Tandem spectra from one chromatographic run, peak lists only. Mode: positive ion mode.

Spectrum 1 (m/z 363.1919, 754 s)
strong (>30%): 118.0631 136.0614
medium (5-30%): 94.0330 111.0560 115.0524 117.0565 119.0384 130.0699 132.0809 133.1006 137.0521 148.0576 265.1017 284.1136 319.1285 345.1213 347.1122 361.1945

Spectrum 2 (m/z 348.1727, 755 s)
strong (>30%): 264.0990 348.1682
medium (5-30%): 103.0510 105.0411 120.0437 130.0554 265.1014 297.1160 307.1493 329.1548 331.1141
weak (<5%): 117.0635 137.0703 269.2731 301.1426 308.1393 311.1384 346.1781

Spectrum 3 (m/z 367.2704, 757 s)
strong (>30%): 91.0504 98.0596 103.0496 132.0843 139.1167 252.0919 262.1203 270.1400 272.0944 297.2122 301.1494 302.2106 335.1333 347.1047 348.1398 351.1238 365.1071 365.2261

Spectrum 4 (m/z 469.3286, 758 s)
strong (>30%): 91.0498 105.0724 121.0938 143.0812 257.2348 263.0568 275.1158 284.1138 323.1389 336.1985 368.2239 405.3130 415.2232 423.3308 450.1921 451.3216 452.2561 454.2434

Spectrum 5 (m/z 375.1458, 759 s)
strong (>30%): 375.1479
medium (5-30%): 263.1457 286.1040 305.1913 309.1755 312.1440 314.1043 328.1696 330.1493 337.1745 348.1319 358.1252 360.1046 373.1902
weak (<5%): 285.0838 295.1747 300.1761 343.1844

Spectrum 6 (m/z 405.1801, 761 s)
strong (>30%): 377.1628 387.1752 405.1743
medium (5-30%): 132.0650 256.1329 270.0695 273.0981 287.0795 351.2282 358.1439 360.1772 364.2508 369.2303 388.1851 389.1764 403.1775
weak (<5%): 134.0742 325.1023

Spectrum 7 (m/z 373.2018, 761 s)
strong (>30%): 103.0537 107.0642 120.0798 129.0647 266.0879 295.0890 301.1972 309.1764 311.1820 313.2119 327.1294 328.0823 330.1645 337.1800 338.1921 354.1218 355.1212 371.1700

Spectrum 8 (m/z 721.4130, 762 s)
strong (>30%): 721.4118
medium (5-30%): 394.3046 402.1961 719.3925
weak (<5%): 259.9584 269.1852 304.1422 312.1477 315.1761 333.1290 334.0821 377.1327 394.1264 464.2198 480.0421 483.2312 685.3973 702.4294

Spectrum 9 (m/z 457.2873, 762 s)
strong (>30%): 98.0792 109.0633 111.0336 125.0876 131.0676 269.0973 284.1225 289.0932 300.1234 321.1736 361.9511 394.1472 421.2319 438.2507 439.2477 441.1713 442.1653 455.2428

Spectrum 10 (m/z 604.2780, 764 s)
strong (>30%): 604.2725
medium (5-30%): 303.1733 479.2844 567.3337 568.3520 585.3354 602.3922
weak (<5%): 120.0735 125.0906 286.1605 338.1412 348.1850 391.2431 409.1739 412.2005 419.2195 569.3444 584.2921

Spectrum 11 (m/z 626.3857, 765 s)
strong (>30%): 268.0937 293.1442 315.1272 331.1340 360.1476 389.1256 403.1443 417.2332 448.1819 472.1961 485.1847 493.2559 510.2908 608.1898 612.3215 613.3198 624.3030 626.3950

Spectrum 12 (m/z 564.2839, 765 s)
strong (>30%): 282.1147 283.1705 347.0889 351.1451 374.2141 379.1473 400.1211 428.1309 532.1880 548.2994 561.3762 562.3544
medium (5-30%): 105.0529 281.1075 284.1018 314.1205 416.0845 546.3144

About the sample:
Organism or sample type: Bacteria (unidentified marine isolate)
Instrument: micrOTOF-Q II
Preparation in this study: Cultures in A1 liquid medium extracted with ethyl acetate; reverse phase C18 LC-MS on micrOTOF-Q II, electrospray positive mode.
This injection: medium: A1 liquid medium; extract: ethyl acetate; insecticidal activity class: C; material: bacterial culture extract; method: C18 reverse phase, ESI positive, micrOTOF-Q II
Dataset: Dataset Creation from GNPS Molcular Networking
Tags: Marine, Bacteria
MassIVE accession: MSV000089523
